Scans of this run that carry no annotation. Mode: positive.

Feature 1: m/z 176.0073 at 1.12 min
big peaks (over 40%)	97.9942; 106.9985; 116.0045; 136.9997; 146.0069
mid-size peaks (10 to 40%)	98.9925; 101.0027; 107.9957; 117.0018
small peaks (up to 10%)	49.0512; 99.9906; 106.9458; 114.0625; 117.9358; 125.0093; 128.9836; 130.1299; 137.1024; 138.9989; 140.0064; 147.0035; 167.9476

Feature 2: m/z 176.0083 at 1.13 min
big peaks (over 40%)	97.9938; 106.9988; 116.0043; 137.0002; 146.0060
mid-size peaks (10 to 40%)	98.9920; 101.0000; 107.9974; 138.0002; 147.0056
small peaks (up to 10%)	89.9755; 99.9886; 107.0652; 108.9964; 116.9759; 116.9995; 139.0130; 139.9956; 144.9917; 149.0045; 156.9600; 157.9715

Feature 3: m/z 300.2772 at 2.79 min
big peaks (over 40%)	300.2776
small peaks (up to 10%)	117.1483; 123.0822; 129.0605; 133.1097; 134.0966; 140.1427; 141.1432; 151.1209; 162.9736; 175.0445; 180.9851; 189.9803; 221.1116; 235.1672; 235.9701; 240.9842; 255.0168; 263.7330; 281.0970; 283.1749; 298.1364

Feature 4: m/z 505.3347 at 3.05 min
big peaks (over 40%)	505.3329
mid-size peaks (10 to 40%)	159.0289; 252.1674; 287.1960; 292.1163
small peaks (up to 10%)	147.1156; 161.0558; 165.0538; 165.1301; 169.1000; 233.0836; 247.1265; 256.1653; 321.1014; 322.1186; 331.1577; 338.1079; 342.0130; 391.2208; 391.3389; 399.9293; 419.1726

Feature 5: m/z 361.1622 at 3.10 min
big peaks (over 40%)	361.1618
mid-size peaks (10 to 40%)	130.0572; 149.1381; 161.0911; 170.0926; 171.0361; 179.1070; 208.1119; 215.0993; 229.0778; 243.0944; 261.1147; 282.1254; 295.1050; 308.9604; 309.0374; 331.1503; 359.1797; 359.2097
small peaks (up to 10%)	186.1020; 222.1217; 232.0981

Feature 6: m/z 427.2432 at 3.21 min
big peaks (over 40%)	247.1301; 248.1299
mid-size peaks (10 to 40%)	193.0956; 203.1021; 204.1062; 250.1740; 261.1878; 321.1729
small peaks (up to 10%)	125.1007; 142.9786; 143.1452; 221.0731; 231.1305; 245.1127; 287.1355; 319.1679; 337.1353; 340.7261; 373.1645; 381.1965; 393.1800; 425.1933

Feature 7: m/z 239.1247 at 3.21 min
big peaks (over 40%)	181.1221
mid-size peaks (10 to 40%)	121.0968; 139.0761; 145.0992; 162.9723; 163.1130; 182.1253; 200.0922; 218.1043
small peaks (up to 10%)	111.1208; 119.0907; 135.1168; 143.0476; 180.9843; 181.1828; 189.0871; 202.0952; 209.1014; 219.0654; 227.1111; 237.0768; 237.1390

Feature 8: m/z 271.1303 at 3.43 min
big peaks (over 40%)	271.1283
small peaks (up to 10%)	135.0270; 145.0996; 148.1119; 155.1054; 169.8773; 171.1196; 178.1256; 184.1470; 193.1205; 198.1254; 207.1513; 217.0258; 218.9358; 224.2061; 230.9706; 239.0957; 242.0685; 255.1561; 261.0880; 269.1701; 269.2060

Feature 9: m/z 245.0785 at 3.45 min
big peaks (over 40%)	245.0783
mid-size peaks (10 to 40%)	203.1039
small peaks (up to 10%)	66.8915; 109.0971; 119.0845; 123.0809; 147.0504; 149.9901; 153.0586; 161.0886; 166.0624; 170.0122; 171.1013; 174.0952; 177.9662; 179.1124; 194.0509; 201.1653; 204.1040; 209.0347; 225.1577; 243.1317

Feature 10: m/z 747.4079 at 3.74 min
big peaks (over 40%)	437.1929
mid-size peaks (10 to 40%)	438.1945; 439.1969
small peaks (up to 10%)	151.1109; 182.0865; 203.1006; 215.1765; 237.1024; 243.1378; 243.8676; 253.1194; 317.1688; 329.1685; 333.1961; 358.1396; 387.2234; 438.1385; 453.1582; 627.1491; 668.1452; 727.3551; 745.4235

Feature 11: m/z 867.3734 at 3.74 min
big peaks (over 40%)	453.1664
mid-size peaks (10 to 40%)	454.1700; 455.1658
small peaks (up to 10%)	180.0698; 192.1424; 256.9302; 261.1373; 346.1698; 347.7045; 361.1705; 371.1829; 437.1896; 438.1897; 446.2704; 455.2368; 455.2708; 456.1662; 473.2986; 489.0014; 570.8550; 641.1321; 731.4241

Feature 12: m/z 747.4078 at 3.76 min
big peaks (over 40%)	437.1929
mid-size peaks (10 to 40%)	438.1945; 439.1945
small peaks (up to 10%)	163.8078; 243.1409; 261.0588; 302.1832; 307.1090; 313.1832; 317.1971; 319.2208; 333.2017; 350.9482; 360.8793; 415.1642; 436.8604; 437.9871; 453.1564; 485.0265; 616.2070; 699.2742; 745.4695

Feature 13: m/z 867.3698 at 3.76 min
big peaks (over 40%)	453.1655
mid-size peaks (10 to 40%)	437.1927; 454.1703; 455.1710
small peaks (up to 10%)	175.1075; 201.1285; 207.1196; 226.9560; 265.1166; 305.3780; 336.6855; 345.1670; 373.8911; 404.9757; 456.1634; 456.9922; 458.1673; 511.0252; 601.3574; 732.4363; 750.3628; 851.5135

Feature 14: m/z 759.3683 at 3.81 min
big peaks (over 40%)	437.1928
mid-size peaks (10 to 40%)	438.1963; 439.1982
small peaks (up to 10%)	132.9902; 189.0869; 209.0835; 287.1588; 307.1509; 345.2040; 347.1551; 365.0997; 391.0159; 438.2714; 440.2028; 453.1653; 454.1761; 455.1561; 564.1368; 622.9048; 629.7386; 664.7850; 685.7407

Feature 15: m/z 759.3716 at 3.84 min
big peaks (over 40%)	437.1946; 438.1932
mid-size peaks (10 to 40%)	439.2067
small peaks (up to 10%)	187.0100; 261.1072; 261.1490; 285.1153; 311.9377; 329.1686; 333.2144; 342.2117; 343.1895; 345.1782; 347.1853; 382.0866; 385.1154; 413.2242; 438.1537; 453.1662; 543.1440; 653.4622; 747.0031

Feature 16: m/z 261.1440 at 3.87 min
big peaks (over 40%)	74.9727; 120.9330; 143.0093; 166.0520; 179.9630; 182.1268; 182.9954; 185.0879; 187.0566; 205.0767; 221.0551; 221.1127; 224.1046; 231.0611; 235.1664; 240.1275; 241.9878; 244.9753; 247.0575; 259.1205; 259.1639; 259.2827

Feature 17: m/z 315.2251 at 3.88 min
big peaks (over 40%)	239.1608
mid-size peaks (10 to 40%)	249.1503; 313.1739; 315.2255
small peaks (up to 10%)	101.0041; 121.0599; 137.0592; 141.1376; 142.0802; 147.1203; 158.1040; 191.1450; 205.1252; 235.1200; 237.0778; 237.1207; 240.1629; 250.1485; 256.0919; 273.0564; 277.1663; 299.0946

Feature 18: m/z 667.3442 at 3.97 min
big peaks (over 40%)	345.1674
mid-size peaks (10 to 40%)	263.1084; 268.9645; 346.1663
small peaks (up to 10%)	123.0765; 136.0512; 150.1069; 169.9396; 201.0836; 256.9656; 257.0837; 322.0366; 335.1466; 343.1440; 347.1559; 347.1954; 350.9822; 359.1238; 379.1825; 404.6759; 481.2386; 496.1579

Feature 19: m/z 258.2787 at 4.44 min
big peaks (over 40%)	258.2793
mid-size peaks (10 to 40%)	111.0138; 121.0995; 122.1091; 125.1051; 177.0886; 179.9708; 256.2724
small peaks (up to 10%)	107.9526; 111.0788; 137.0885; 155.0856; 165.1276; 165.9778; 173.0621; 179.0486; 181.1238; 185.0962; 189.1665; 190.9802; 214.9228; 219.0978

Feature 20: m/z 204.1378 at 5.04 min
big peaks (over 40%)	204.1381
mid-size peaks (10 to 40%)	174.0924; 188.1054; 189.1126
small peaks (up to 10%)	132.0805; 133.1004; 140.0779; 147.1010; 148.1045; 153.0966; 154.0586; 158.0915; 160.1074; 162.9734; 169.0714; 172.9991; 175.0654; 182.1214; 184.1090

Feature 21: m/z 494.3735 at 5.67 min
big peaks (over 40%)	336.2425; 336.7427
mid-size peaks (10 to 40%)	309.7309; 318.2328; 327.2356; 337.2462
small peaks (up to 10%)	125.0562; 169.1036; 182.1028; 284.1653; 291.1615; 295.2113; 299.2155; 309.1721; 309.2238; 313.2205; 318.7327; 327.1809; 327.7364; 337.7426; 338.2349; 418.2079

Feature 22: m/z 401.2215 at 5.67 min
big peaks (over 40%)	309.1734; 401.2185
mid-size peaks (10 to 40%)	95.0519; 195.1060; 220.1006; 291.1699; 292.1648; 310.1711; 327.1855; 355.2533; 361.2252; 399.3096
small peaks (up to 10%)	197.1239; 205.1254; 242.2544; 244.9134; 283.2735; 299.1707; 315.1980; 329.1833; 336.2369; 399.2161

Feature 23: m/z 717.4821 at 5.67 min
big peaks (over 40%)	401.2212
mid-size peaks (10 to 40%)	309.1728; 327.1805; 339.2513; 402.2253; 403.2245; 717.4756
small peaks (up to 10%)	224.1347; 249.1520; 291.1661; 315.1626; 331.1905; 340.2498; 383.2152; 399.2073; 400.1723; 400.2241; 405.2147; 420.2424; 625.4414; 626.4200; 628.4431

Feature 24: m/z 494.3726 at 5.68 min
big peaks (over 40%)	336.2403
mid-size peaks (10 to 40%)	309.2274; 318.2312; 318.7294; 327.7418; 336.7428; 337.2446
small peaks (up to 10%)	131.0890; 160.1027; 164.1013; 169.1061; 182.1111; 196.1178; 223.0754; 291.1654; 309.1699; 313.2187; 319.7339; 327.1847; 327.2383; 338.2371; 422.2923

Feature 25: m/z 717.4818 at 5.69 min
big peaks (over 40%)	309.1725; 401.2213
mid-size peaks (10 to 40%)	327.1815; 339.2517; 399.2017; 402.2239
small peaks (up to 10%)	229.1325; 282.2564; 290.1859; 310.1779; 329.2234; 340.2123; 357.1329; 383.2632; 397.2025; 400.2105; 402.1819; 403.0605; 403.2362; 419.2260; 440.2333; 626.4395

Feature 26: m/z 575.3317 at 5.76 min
big peaks (over 40%)	299.1617; 300.1653
mid-size peaks (10 to 40%)	317.1725; 318.1731; 379.2328
small peaks (up to 10%)	153.0919; 157.0998; 169.1026; 193.0763; 226.9593; 275.0666; 278.1749; 280.1068; 286.3030; 288.9967; 293.1324; 297.2049; 304.9091; 307.1687; 317.1373; 363.2429; 483.2054

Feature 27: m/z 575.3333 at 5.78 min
big peaks (over 40%)	299.1609
mid-size peaks (10 to 40%)	300.1656; 317.1654; 573.3476
small peaks (up to 10%)	121.0996; 184.1174; 225.1639; 235.1729; 272.8727; 291.1595; 297.1776; 300.2665; 304.2805; 304.8918; 311.0284; 315.1628; 375.2360; 440.2455; 447.2681; 495.3206; 506.8504; 538.1513

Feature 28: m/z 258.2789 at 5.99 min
big peaks (over 40%)	256.2994; 258.2789
small peaks (up to 10%)	121.1127; 123.1141; 125.1319; 133.1011; 145.0734; 155.0894; 161.0938; 161.1342; 165.1226; 165.1609; 189.1584; 189.1775; 193.1013; 204.9460; 218.9271; 219.0995; 241.1128; 241.2674; 255.8694; 256.2614

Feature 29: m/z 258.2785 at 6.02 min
big peaks (over 40%)	256.2994; 258.2794
small peaks (up to 10%)	109.1010; 113.9667; 123.1141; 131.0853; 133.1006; 145.0638; 155.1055; 158.0967; 183.0656; 189.1603; 197.9743; 199.1410; 199.8972; 201.1260; 207.1687; 214.9097; 239.1358; 240.2639; 243.1816; 256.2590

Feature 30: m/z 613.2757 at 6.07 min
big peaks (over 40%)	335.1255
mid-size peaks (10 to 40%)	301.1393; 336.1272
small peaks (up to 10%)	302.1433; 337.1300

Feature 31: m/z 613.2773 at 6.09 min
big peaks (over 40%)	335.1261
mid-size peaks (10 to 40%)	301.1413; 336.1290
small peaks (up to 10%)	302.1443; 337.1305

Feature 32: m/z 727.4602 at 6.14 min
big peaks (over 40%)	727.4603
small peaks (up to 10%)	178.1178; 222.1131; 235.1393; 239.0558; 262.1021; 301.8862; 304.1902; 313.1837; 335.1276; 375.2128; 419.1804; 420.2168; 431.9000; 445.2583; 471.9537; 478.2527; 635.7471; 639.9393; 680.2698; 717.9611; 723.4946

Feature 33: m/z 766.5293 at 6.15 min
big peaks (over 40%)	133.0615; 243.9395; 247.1980; 426.2726; 499.8355; 745.1935; 766.5268
mid-size peaks (10 to 40%)	158.9638; 165.0535; 273.2575; 274.0905; 285.1593; 301.1397; 345.1971; 361.1899; 377.2859; 487.8849; 492.2909; 499.2172; 517.2130; 609.2664; 702.0568

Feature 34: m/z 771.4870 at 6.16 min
big peaks (over 40%)	771.4841
small peaks (up to 10%)	149.0628; 201.0947; 226.9513; 249.2177; 257.1473; 301.1370; 338.0492; 338.1663; 343.1364; 399.1096; 430.6555; 430.9446; 448.0887; 526.8344; 530.3029; 549.1300; 621.0734; 652.8416; 703.4859; 765.3370; 769.4512

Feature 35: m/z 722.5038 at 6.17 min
big peaks (over 40%)	156.9375; 165.1275; 261.2230; 275.1621; 287.1285; 287.1555; 291.2271; 301.1380; 325.8837; 337.2483; 341.1411; 365.1302; 400.8889; 410.8446; 418.8099; 439.1933; 441.3000; 442.3083; 445.2637; 556.3922; 597.5957; 722.5040

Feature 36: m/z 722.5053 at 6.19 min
big peaks (over 40%)	722.5034
mid-size peaks (10 to 40%)	107.0549; 111.1145; 124.1164; 147.1180; 163.1057; 164.1138; 175.1024; 191.0324; 216.1090; 285.1457; 301.1409; 302.1488; 343.9038; 376.6558; 445.2764; 445.3462; 464.9492; 508.9312; 519.9456; 574.7901; 705.4797

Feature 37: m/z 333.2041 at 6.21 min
big peaks (over 40%)	287.1591; 333.2048
mid-size peaks (10 to 40%)	133.1028; 198.0891; 206.1239; 232.1433; 259.1644; 266.0544; 273.1450; 275.1640; 286.1597; 288.1645
small peaks (up to 10%)	51.9619; 145.0661; 151.0656; 173.9220; 178.0779; 203.1064; 207.1045; 275.1968; 286.8523; 295.0267

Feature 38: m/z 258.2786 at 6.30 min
big peaks (over 40%)	258.2783
small peaks (up to 10%)	139.0058; 149.1284; 157.9914; 158.1040; 159.1192; 177.0221; 179.0910; 179.9603; 185.0391; 195.1279; 196.1245; 196.9280; 198.9469; 200.9055; 207.0051; 207.1769; 228.0757; 233.1107; 241.1587; 249.1076; 256.2593

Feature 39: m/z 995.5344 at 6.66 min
big peaks (over 40%)	995.5356
mid-size peaks (10 to 40%)	181.0116; 203.1068; 271.1186; 287.0650; 377.1650; 394.2023; 495.2630; 496.2383; 531.2714; 663.3594; 993.5263
small peaks (up to 10%)	297.0886; 315.1878; 331.9266; 343.1887; 357.2048; 393.3225; 419.1937; 425.2258; 449.2236; 992.6307

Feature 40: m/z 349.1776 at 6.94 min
big peaks (over 40%)	349.1802
mid-size peaks (10 to 40%)	237.0965; 309.1980
small peaks (up to 10%)	163.1133; 169.9889; 173.1433; 175.1156; 177.1601; 181.0783; 183.0360; 215.1038; 225.9170; 233.1262; 240.8748; 269.1571; 286.1313; 301.1845; 301.8860; 308.0169; 310.1964; 320.1322; 330.2020

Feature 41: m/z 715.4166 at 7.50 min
big peaks (over 40%)	353.1697; 385.2330
mid-size peaks (10 to 40%)	189.0148; 258.1635; 271.0918; 272.0933; 354.1753; 386.2362; 387.2472
small peaks (up to 10%)	165.9958; 171.0130; 179.0665; 190.0216; 219.0970; 226.9444; 248.0882; 361.2539; 367.2331; 368.2292; 385.1570; 566.3901; 712.4255

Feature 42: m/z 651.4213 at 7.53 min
big peaks (over 40%)	321.2385; 353.1717
mid-size peaks (10 to 40%)	189.0153; 271.0935; 319.2209; 354.1769
small peaks (up to 10%)	156.1856; 158.9604; 171.0025; 239.9583; 241.1220; 246.2920; 268.9580; 272.0968; 314.8766; 321.1908; 321.7653; 322.2437; 323.2484; 394.1963; 472.9616; 488.2850

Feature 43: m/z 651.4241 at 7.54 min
big peaks (over 40%)	321.2365; 353.1729
mid-size peaks (10 to 40%)	189.0172; 271.0974; 319.2235; 322.2483; 354.1735
small peaks (up to 10%)	169.1028; 171.0000; 214.9697; 235.9428; 239.0714; 261.1462; 289.1120; 289.9621; 319.1729; 325.2271; 355.1793; 355.2374; 468.9064; 527.2512; 649.4828

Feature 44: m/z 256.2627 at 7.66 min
big peaks (over 40%)	256.2632
small peaks (up to 10%)	102.0828; 133.0955; 151.1234; 163.1539; 164.1573; 189.1652; 205.1456; 208.1353; 228.0852; 241.1469

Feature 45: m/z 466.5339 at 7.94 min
big peaks (over 40%)	466.5350
mid-size peaks (10 to 40%)	463.3335; 464.7526
small peaks (up to 10%)	133.1719; 133.9839; 166.0858; 199.1693; 200.1062; 209.1387; 213.0656; 216.0129; 239.0376; 239.1269; 265.9801; 290.0944; 327.9392; 366.0101; 395.3145; 396.3044; 463.7864; 464.2336; 464.4008

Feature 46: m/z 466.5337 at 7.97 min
big peaks (over 40%)	466.5334
mid-size peaks (10 to 40%)	463.3067
small peaks (up to 10%)	124.0877; 124.9872; 175.1342; 219.1039; 227.8898; 252.1866; 256.9084; 270.3275; 299.1985; 343.0410; 360.8838; 383.3136; 420.9189; 425.2132; 432.8024; 447.2976; 451.2843; 463.2725; 463.7825; 464.3018

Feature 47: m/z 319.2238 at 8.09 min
big peaks (over 40%)	319.2242
small peaks (up to 10%)	126.0441; 147.1157; 149.1335; 156.8904; 160.1454; 168.1439; 185.1369; 186.1049; 188.1285; 209.1356; 211.1494; 226.1864; 245.2188; 269.1049; 281.2439; 299.2362; 315.2191; 317.0834; 317.1254; 317.1857; 317.2144

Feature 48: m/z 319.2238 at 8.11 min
big peaks (over 40%)	319.2224
mid-size peaks (10 to 40%)	208.9429
small peaks (up to 10%)	115.0511; 169.1519; 177.9585; 184.8879; 195.1005; 235.1302; 239.9800; 259.8324; 273.0898; 273.2181; 275.8794; 278.8593; 283.0761; 299.1950; 302.2149; 302.8519; 303.2156; 317.0920; 317.1267; 317.2312

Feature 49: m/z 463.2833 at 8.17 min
big peaks (over 40%)	240.2636; 242.2843; 243.2933; 299.1604; 307.1303; 337.3546; 436.3744; 461.7704; 463.2798
mid-size peaks (10 to 40%)	461.3022

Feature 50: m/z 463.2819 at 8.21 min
big peaks (over 40%)	137.0908; 153.0032; 168.9784; 169.9759; 183.9958; 243.2808; 276.9181; 363.1821; 380.9711; 389.2747; 424.1792; 459.9288; 461.1675; 461.3218; 461.3556

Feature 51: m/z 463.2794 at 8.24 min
big peaks (over 40%)	173.1013; 287.3175; 288.1582; 463.2789
mid-size peaks (10 to 40%)	122.0783; 155.0658; 167.8162; 170.9530; 242.2884; 258.8802; 276.1503; 280.1967; 319.1572; 327.9242; 365.8039; 373.2029; 396.9141; 423.1960; 427.2715; 445.3673; 460.7573; 461.3347

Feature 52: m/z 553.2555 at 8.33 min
big peaks (over 40%)	553.2551
mid-size peaks (10 to 40%)	459.3744; 551.3547
small peaks (up to 10%)	141.0594; 156.0737; 157.0624; 158.9763; 208.1380; 211.0974; 218.9653; 267.9634; 305.1802; 333.7235; 333.8763; 391.1817; 439.8864; 469.2595; 471.1801; 481.2562; 550.2131; 551.2734; 551.4136

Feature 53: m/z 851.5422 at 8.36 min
big peaks (over 40%)	553.2526; 554.2563
mid-size peaks (10 to 40%)	555.2670; 851.5411
small peaks (up to 10%)	226.9501; 265.1460; 275.1953; 283.1193; 296.2654; 313.1729; 328.9160; 389.2670; 409.1844; 430.8993; 431.1927; 506.4916; 517.1039; 550.9600; 556.2610; 575.3580; 605.8271; 677.2929

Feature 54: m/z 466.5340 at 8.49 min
big peaks (over 40%)	466.5335
small peaks (up to 10%)	96.0851; 175.1131; 216.0828; 264.9226; 265.9679; 270.8250; 282.8885; 289.7924; 361.2126; 371.8355; 396.3000; 401.2481; 412.2986; 420.1882; 423.1758; 445.0651; 454.1849; 459.7925; 463.3002; 463.7790; 464.2993

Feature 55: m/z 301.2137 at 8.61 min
big peaks (over 40%)	301.2133
small peaks (up to 10%)	92.0603; 161.1366; 208.0976; 219.2067; 240.2418; 258.2651; 273.1059; 283.3001; 285.1825; 290.1480; 298.9846; 299.1636; 299.3082

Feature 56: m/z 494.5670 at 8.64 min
big peaks (over 40%)	494.5646
mid-size peaks (10 to 40%)	288.9174; 492.5365
small peaks (up to 10%)	117.0901; 133.0866; 149.0628; 220.9250; 279.0717; 286.1682; 368.8209; 373.2181; 492.2904

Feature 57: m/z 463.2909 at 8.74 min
big peaks (over 40%)	149.0580; 175.1129; 217.0991; 236.1749; 263.9127; 293.1493; 319.2246; 326.9301; 340.2081; 373.2143; 381.3324; 383.2392; 393.2153; 403.1837; 403.3516

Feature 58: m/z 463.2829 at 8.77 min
big peaks (over 40%)	98.0322; 133.0915; 181.0115; 203.1039; 242.2794; 243.3090; 309.9554; 323.1487; 333.1278; 339.1522; 395.8606; 419.2547; 424.1429; 424.2581; 461.3363

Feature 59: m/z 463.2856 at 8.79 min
big peaks (over 40%)	127.0359; 152.0766; 173.0255; 177.0171; 185.0178; 215.0367; 231.9366; 235.2095; 244.1136; 282.8015; 298.0840; 341.2481; 389.2121; 416.6504; 421.3517; 439.1854; 443.3621; 460.2194; 461.0768; 461.3259

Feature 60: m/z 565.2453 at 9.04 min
big peaks (over 40%)	565.2455
mid-size peaks (10 to 40%)	226.9467; 362.9214; 420.2269; 430.9087; 503.2467; 521.2571; 537.2485
small peaks (up to 10%)	388.2110; 406.2064; 419.2132; 421.2327; 446.1990; 463.1849; 476.2369; 487.4667; 492.2087; 492.2505; 493.2526; 495.2933; 504.2435; 524.2474

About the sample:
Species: Cyanobacteria
Instrument: maXis
Preparation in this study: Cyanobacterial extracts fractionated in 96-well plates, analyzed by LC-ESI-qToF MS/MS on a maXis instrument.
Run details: method: LC-ESI-qToF MS/MS, maXis
Data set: Cyanobacteria
